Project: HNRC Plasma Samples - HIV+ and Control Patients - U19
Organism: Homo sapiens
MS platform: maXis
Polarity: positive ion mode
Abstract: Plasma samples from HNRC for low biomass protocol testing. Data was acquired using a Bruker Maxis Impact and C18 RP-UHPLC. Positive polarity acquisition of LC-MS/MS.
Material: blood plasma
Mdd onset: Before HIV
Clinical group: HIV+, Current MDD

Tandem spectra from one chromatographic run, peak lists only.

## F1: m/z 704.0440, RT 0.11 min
| m/z | rel. int. |
|---|---|
| 644.0092 | 100 |
| 645.0144 | 20 |
| 602.0216 | 15 |
| 622.0304 | 8 |
| 84.9606 | 7 |
| 685.9799 | 5 |

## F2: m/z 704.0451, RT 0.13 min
| m/z | rel. int. |
|---|---|
| 644.0062 | 100 |
| 645.0120 | 25 |
| 602.0164 | 17 |
| 84.0829 | 9 |
| 622.0274 | 5 |
| 84.9602 | 5 |

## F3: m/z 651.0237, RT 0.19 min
| m/z | rel. int. |
|---|---|
| 226.9518 | 100 |
| 288.9216 | 96 |
| 242.9265 | 70 |
| 158.9651 | 54 |
| 220.9351 | 36 |
| 216.9230 | 35 |
| 272.9443 | 28 |
| 191.0779 | 23 |
| 90.9773 | 22 |
| 174.9379 | 21 |

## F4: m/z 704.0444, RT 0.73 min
| m/z | rel. int. |
|---|---|
| 644.0078 | 100 |
| 645.0132 | 17 |
| 602.0273 | 16 |
| 622.0387 | 6 |
| 685.9819 | 5 |
| 582.0159 | 4 |

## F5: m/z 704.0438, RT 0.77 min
| m/z | rel. int. |
|---|---|
| 644.0073 | 100 |
| 645.0145 | 13 |
| 602.0229 | 12 |

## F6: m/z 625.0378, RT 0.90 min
| m/z | rel. int. |
|---|---|
| 622.0288 | 100 |
| 623.0317 | 19 |
| 540.0068 | 12 |
| 477.9907 | 5 |
| 558.0173 | 4 |
| 393.9710 | 3 |
| 455.9883 | 2 |
| 475.9944 | 2 |
| 541.0088 | 2 |
| 413.9777 | 2 |

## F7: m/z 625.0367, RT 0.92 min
| m/z | rel. int. |
|---|---|
| 622.0286 | 100 |
| 623.0316 | 19 |
| 540.0059 | 13 |
| 558.0181 | 4 |
| 477.9900 | 4 |
| 475.9939 | 3 |
| 393.9709 | 2 |
| 455.9877 | 2 |
| 541.0092 | 2 |
| 415.9730 | 2 |

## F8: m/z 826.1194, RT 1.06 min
| m/z | rel. int. |
|---|---|
| 622.0295 | 100 |
| 188.0715 | 36 |
| 623.0346 | 16 |
| 205.0964 | 15 |
| 189.0746 | 6 |
| 540.0085 | 2 |
| 621.9468 | 2 |
| 146.0590 | 2 |
| 624.0344 | 2 |
| 159.0927 | 2 |

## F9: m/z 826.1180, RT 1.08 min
| m/z | rel. int. |
|---|---|
| 622.0289 | 100 |
| 188.0718 | 42 |
| 205.0968 | 17 |
| 623.0298 | 16 |
| 189.0735 | 8 |
| 624.0362 | 3 |
| 539.9992 | 2 |
| 206.1011 | 2 |
| 249.0630 | 1 |
| 644.0106 | 1 |

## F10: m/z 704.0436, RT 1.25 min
| m/z | rel. int. |
|---|---|
| 644.0114 | 100 |
| 645.0119 | 14 |
| 602.0231 | 12 |
| 622.0297 | 5 |

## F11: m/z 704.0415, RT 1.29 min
| m/z | rel. int. |
|---|---|
| 644.0092 | 100 |
| 602.0204 | 14 |
| 645.0145 | 12 |
| 84.0806 | 6 |
| 622.0311 | 6 |
| 646.0067 | 4 |

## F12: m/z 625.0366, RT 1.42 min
| m/z | rel. int. |
|---|---|
| 622.0289 | 100 |
| 623.0318 | 19 |
| 540.0062 | 13 |
| 477.9893 | 4 |
| 558.0189 | 4 |
| 475.9942 | 2 |
| 393.9712 | 2 |
| 455.9885 | 2 |
| 415.9727 | 2 |
| 541.0087 | 2 |
